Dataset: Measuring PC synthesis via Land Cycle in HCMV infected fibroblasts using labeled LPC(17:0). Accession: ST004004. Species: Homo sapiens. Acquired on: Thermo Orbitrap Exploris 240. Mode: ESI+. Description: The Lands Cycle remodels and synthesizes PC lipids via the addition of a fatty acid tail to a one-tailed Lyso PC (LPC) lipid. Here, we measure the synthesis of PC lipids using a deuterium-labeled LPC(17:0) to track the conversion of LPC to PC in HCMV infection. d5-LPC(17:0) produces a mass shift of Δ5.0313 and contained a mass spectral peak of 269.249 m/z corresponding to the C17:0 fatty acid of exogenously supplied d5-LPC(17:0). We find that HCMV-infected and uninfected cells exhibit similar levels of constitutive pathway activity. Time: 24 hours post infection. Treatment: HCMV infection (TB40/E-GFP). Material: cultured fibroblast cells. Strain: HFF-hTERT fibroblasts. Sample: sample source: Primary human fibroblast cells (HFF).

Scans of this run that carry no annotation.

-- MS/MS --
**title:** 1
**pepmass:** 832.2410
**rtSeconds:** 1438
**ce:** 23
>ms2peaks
161.210 60
167.056 79
202.089 127
221.085 191
239.095 172
281.052 135
284.261 67
299.061 307
317.960 66
355.070 999
395.390 67
415.037 226
429.090 117
503.109 92
525.416 72
561.816 67
616.001 70
618.459 63

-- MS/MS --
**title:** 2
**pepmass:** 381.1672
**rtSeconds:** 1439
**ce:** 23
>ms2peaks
70.068 79
194.126 73
245.895 67
381.168 999

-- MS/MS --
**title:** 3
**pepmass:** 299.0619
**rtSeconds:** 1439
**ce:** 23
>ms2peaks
74.070 999
111.055 871
286.059 878

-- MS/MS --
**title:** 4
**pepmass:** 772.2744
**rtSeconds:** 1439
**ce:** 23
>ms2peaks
122.106 760
221.085 876
247.790 700
267.312 702
295.104 999
350.269 881

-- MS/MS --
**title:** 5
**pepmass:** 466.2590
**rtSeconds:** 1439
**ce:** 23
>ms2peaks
51.989 950
60.967 906
82.065 999
245.299 960
326.074 844
353.193 949
391.749 815
440.744 844

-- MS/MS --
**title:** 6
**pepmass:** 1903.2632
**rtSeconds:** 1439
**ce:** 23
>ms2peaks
163.070 699
179.990 734
199.405 723
212.968 762
297.126 682
319.870 890
344.336 751
366.428 793
547.341 718
621.109 752
637.957 691
678.231 852
681.962 748
753.074 763
805.481 787
859.366 737
1134.937 725
1226.876 825
1601.292 999
1879.702 819

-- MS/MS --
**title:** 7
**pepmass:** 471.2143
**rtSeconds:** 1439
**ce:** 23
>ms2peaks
60.057 304
71.060 311
222.025 342
471.214 999

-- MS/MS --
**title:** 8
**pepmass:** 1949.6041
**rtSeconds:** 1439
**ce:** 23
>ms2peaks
225.119 750
250.632 784
270.608 855
356.981 914
476.203 898
541.997 870
620.227 830
1480.192 890
1810.811 923
1885.533 999

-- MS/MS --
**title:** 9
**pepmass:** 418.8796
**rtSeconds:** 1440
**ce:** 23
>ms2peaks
53.987 781
57.934 931
78.888 872
104.046 928
153.920 796
181.001 969
183.212 934
204.038 937
216.141 934
350.894 999
372.263 761
404.421 904

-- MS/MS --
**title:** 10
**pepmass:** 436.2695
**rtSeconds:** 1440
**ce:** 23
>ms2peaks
56.455 751
59.099 954
60.167 819
60.761 806
123.715 892
128.861 988
140.891 999
143.400 960

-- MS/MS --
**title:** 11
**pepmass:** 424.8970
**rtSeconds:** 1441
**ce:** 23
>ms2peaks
64.916 819
74.901 863
80.999 888
99.915 872
110.843 926
121.004 932
178.966 917
284.355 920
309.039 999

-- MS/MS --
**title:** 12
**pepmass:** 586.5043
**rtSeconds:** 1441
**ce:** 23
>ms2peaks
119.155 946
122.913 825
198.240 836
231.025 950
250.069 928
367.811 999
405.974 896
504.054 966

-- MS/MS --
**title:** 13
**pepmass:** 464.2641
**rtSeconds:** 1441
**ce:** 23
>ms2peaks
66.087 797
72.426 829
80.528 999
103.256 881
123.403 891
143.620 808
167.368 892
182.280 889
191.537 884
247.619 782
340.740 770
428.102 874

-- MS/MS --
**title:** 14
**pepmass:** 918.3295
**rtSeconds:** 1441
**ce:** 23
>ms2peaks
298.042 873
480.456 930
564.618 999

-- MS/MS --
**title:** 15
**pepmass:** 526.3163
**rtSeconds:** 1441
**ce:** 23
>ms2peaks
77.871 722
82.029 912
86.077 932
90.018 818
105.074 918
123.950 780
159.957 893
203.979 800
273.935 999
298.082 793
298.673 768
326.903 804

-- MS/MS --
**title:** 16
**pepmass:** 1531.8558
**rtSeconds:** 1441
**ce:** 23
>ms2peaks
173.620 999
227.875 814
263.665 928
504.827 870
567.674 768
688.832 832
706.028 901
727.008 999
864.064 809

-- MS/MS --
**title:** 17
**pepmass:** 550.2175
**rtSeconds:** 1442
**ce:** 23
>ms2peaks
111.022 999
216.224 869
398.792 824
462.675 958
522.554 930

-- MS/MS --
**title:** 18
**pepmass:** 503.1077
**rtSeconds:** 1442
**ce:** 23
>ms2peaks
54.943 277
138.017 239
166.795 248
167.056 278
175.148 238
281.051 333
299.062 999
322.307 255
350.920 286
383.963 263
415.037 750
485.425 283

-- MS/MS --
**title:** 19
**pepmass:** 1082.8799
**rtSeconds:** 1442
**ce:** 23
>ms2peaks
117.063 518
202.089 999
282.150 584
357.252 627
509.803 837
834.823 697

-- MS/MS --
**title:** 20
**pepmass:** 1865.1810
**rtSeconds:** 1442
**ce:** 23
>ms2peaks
164.967 564
179.842 663
190.587 543
202.089 999
307.119 593
374.302 619
563.857 598
907.915 550
970.022 550
977.724 672
1001.726 633
1296.538 631

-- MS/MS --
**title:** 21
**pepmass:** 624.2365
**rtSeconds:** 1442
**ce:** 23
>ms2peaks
115.129 764
117.090 799
139.847 995
295.102 999
376.774 876

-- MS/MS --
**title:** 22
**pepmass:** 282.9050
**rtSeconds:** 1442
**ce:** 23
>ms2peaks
52.082 810
129.085 820
180.159 913
281.003 999

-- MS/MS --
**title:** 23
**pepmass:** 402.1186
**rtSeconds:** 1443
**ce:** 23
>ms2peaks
54.160 999
54.243 990
65.537 797
69.449 857
72.346 924
81.982 906
173.793 836

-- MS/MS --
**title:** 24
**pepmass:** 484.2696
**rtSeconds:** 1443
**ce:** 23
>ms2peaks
96.889 920
106.116 785
467.361 999

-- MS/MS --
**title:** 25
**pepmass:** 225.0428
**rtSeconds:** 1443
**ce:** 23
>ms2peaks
79.069 389
82.102 425
95.993 408
182.955 406
225.043 999

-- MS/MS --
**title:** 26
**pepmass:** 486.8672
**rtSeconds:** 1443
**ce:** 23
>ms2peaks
81.976 847
85.973 924
129.079 948
184.162 776
204.207 847
231.745 887
333.292 900
479.783 999

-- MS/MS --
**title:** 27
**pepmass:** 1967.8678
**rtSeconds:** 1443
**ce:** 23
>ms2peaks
156.868 546
202.089 999
266.655 546
488.501 537
511.089 561
591.006 483
813.831 525
1057.327 533

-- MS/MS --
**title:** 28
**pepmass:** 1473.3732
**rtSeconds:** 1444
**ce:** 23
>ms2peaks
169.849 676
417.183 999
641.103 747
996.318 904
1120.342 805

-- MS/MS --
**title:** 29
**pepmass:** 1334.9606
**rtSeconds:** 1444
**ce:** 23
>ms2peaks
161.936 744
318.673 770
415.861 999
518.138 928
772.763 787
1092.812 939

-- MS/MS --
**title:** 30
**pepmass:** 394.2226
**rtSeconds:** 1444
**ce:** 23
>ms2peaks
93.939 614
125.092 632
136.875 577
163.162 599
192.842 628
202.066 999
237.294 596
283.698 603

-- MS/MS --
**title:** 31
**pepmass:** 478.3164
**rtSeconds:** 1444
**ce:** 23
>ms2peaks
54.142 706
55.017 773
58.740 893
76.619 999
81.643 756
86.426 869
106.198 723
168.894 728
183.728 769
195.760 731
381.752 899

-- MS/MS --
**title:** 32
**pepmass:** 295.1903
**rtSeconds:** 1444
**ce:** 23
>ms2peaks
53.941 504
63.978 567
69.051 548
70.032 536
92.931 519
164.921 999
166.860 576

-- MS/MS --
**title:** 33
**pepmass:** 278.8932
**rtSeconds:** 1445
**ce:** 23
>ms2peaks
50.336 878
55.091 932
60.973 812
64.129 824
74.419 962
75.470 912
80.729 866
118.791 844
157.362 999

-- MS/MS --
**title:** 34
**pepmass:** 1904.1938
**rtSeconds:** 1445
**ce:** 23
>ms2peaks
155.166 790
176.990 747
239.506 721
264.645 706
298.004 719
315.874 769
367.783 724
403.759 805
404.293 759
425.196 857
632.118 785
835.471 813
839.863 770
921.583 804
1119.521 999
1170.771 959

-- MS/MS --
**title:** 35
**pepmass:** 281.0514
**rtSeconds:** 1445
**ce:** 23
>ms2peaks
83.904 613
107.993 688
111.875 578
281.051 999

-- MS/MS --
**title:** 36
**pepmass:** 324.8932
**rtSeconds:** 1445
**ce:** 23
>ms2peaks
65.087 999
75.085 800
140.957 939
306.161 795
311.683 793

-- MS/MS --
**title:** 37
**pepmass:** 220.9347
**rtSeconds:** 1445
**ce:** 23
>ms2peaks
78.084 137
90.977 999
147.096 147
204.997 149

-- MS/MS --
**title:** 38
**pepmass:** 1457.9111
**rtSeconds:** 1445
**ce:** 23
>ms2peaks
166.855 498
202.089 999
214.832 545
506.192 599
683.687 531
748.001 511
755.511 658

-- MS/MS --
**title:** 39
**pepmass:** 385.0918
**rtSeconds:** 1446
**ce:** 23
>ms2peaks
154.171 80
194.852 94
234.861 81
270.805 113
327.695 115
385.092 999

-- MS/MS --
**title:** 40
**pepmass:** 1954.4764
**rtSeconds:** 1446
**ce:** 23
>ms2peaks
156.119 911
198.086 851
301.139 771
939.751 999
1869.622 983
